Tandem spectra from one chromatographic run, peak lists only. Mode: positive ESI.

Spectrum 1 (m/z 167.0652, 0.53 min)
79.0505:6 84.9584:6 93.0678:4 107.0461:11 107.0717:4 120.0809:100 121.0854:6 125.9141:4 126.1019:3 144.0029:4 149.0965:4 167.0664:53

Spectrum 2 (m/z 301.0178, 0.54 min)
84.0785:4 115.0752:4 157.0652:5 159.0801:5 173.0963:5 179.0328:4 179.0753:4 185.0805:12 186.0929:17 198.0814:4 202.1066:8 204.0352:8 211.0547:5 216.0316:5 221.0597:100 222.0627:8 223.0533:22 224.0556:4 256.1550:4 299.1083:6 299.1484:6 301.0136:12

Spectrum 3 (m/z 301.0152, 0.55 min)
102.0958:4 127.0726:4 157.0900:4 185.0796:18 186.0894:24 187.0908:7 191.0767:3 221.0055:4 221.0583:100 222.0620:13 223.0565:10 268.1320:3 285.1352:3 299.1085:4 299.1456:3 301.0145:12

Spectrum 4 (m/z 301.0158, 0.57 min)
157.0831:4 169.0736:3 184.0774:4 185.0820:14 186.0901:30 204.0364:9 221.0596:100 222.0614:14 223.0565:19 299.1097:6 301.0158:11

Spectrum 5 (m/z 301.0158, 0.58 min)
182.0511:3 185.0856:13 186.0884:27 187.0931:9 204.0330:6 221.0586:100 222.0540:5 223.0555:24 282.1016:3 299.1407:4 301.0188:12

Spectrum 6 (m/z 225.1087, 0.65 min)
88.0167:6 114.0431:6 122.0959:4 127.1160:5 136.9189:5 137.0939:4 155.0447:5 170.0518:5 171.0626:7 178.0591:6 182.0851:4 186.0738:6 188.0857:5 202.1054:7 205.9809:4 206.0799:4 206.1826:5 208.9769:5 209.0813:5 209.1019:5 219.0417:4 225.1069:100

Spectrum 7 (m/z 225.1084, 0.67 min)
101.0442:8 108.0793:7 110.0608:7 122.0591:7 127.1104:8 139.0763:6 149.0963:10 153.0648:6 153.0908:10 166.0559:10 168.0648:7 175.1276:7 178.1655:8 179.0650:8 181.1414:9 184.0412:8 191.0314:6 201.1252:7 207.0805:10 207.9897:11 209.0108:8 225.1068:100

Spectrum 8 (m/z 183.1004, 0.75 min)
85.0651:14 97.0625:14 111.0773:13 115.0721:9 137.0261:6 139.0424:8 139.0778:9 141.9589:17 143.0706:8 149.0927:8 150.9780:6 155.0693:5 159.9603:10 165.0884:12 167.0722:11 170.0149:8 172.0463:15 181.0766:11 183.1005:100

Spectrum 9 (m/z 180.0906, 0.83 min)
86.0693:5 96.9964:3 99.0766:3 107.0764:4 108.9933:9 124.9856:4 125.0964:6 135.0818:6 137.0254:3 141.0275:4 143.1049:3 144.0657:3 151.0525:5 156.0573:5 157.0246:5 160.0428:3 162.0771:8 168.0742:4 169.0123:5 171.0442:5 171.0853:100 180.0917:48

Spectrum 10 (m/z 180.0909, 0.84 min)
83.0848:5 118.0450:4 121.0646:3 125.0946:6 126.0467:5 127.0106:4 143.0521:3 143.1122:9 144.1087:3 145.0734:3 151.0349:5 162.0802:7 163.0046:4 163.0878:4 171.0861:100 180.0911:34

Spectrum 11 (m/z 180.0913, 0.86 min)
83.0508:4 91.0593:4 107.0359:3 125.0959:9 126.0537:3 136.0538:3 139.0775:3 143.1084:7 159.0354:3 162.0793:9 171.0866:100 180.0884:41

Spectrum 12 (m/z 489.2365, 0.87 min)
116.0714:8 163.0415:9 169.0169:16 184.0800:9 187.0310:18 188.0729:12 199.0652:11 205.0354:9 216.8669:13 217.0727:41 233.0450:11 241.0710:10 263.1374:11 276.0656:8 286.1017:8 291.0755:9 311.1190:43 329.0403:12 329.0793:9 329.1291:100 330.1341:10 331.1402:21
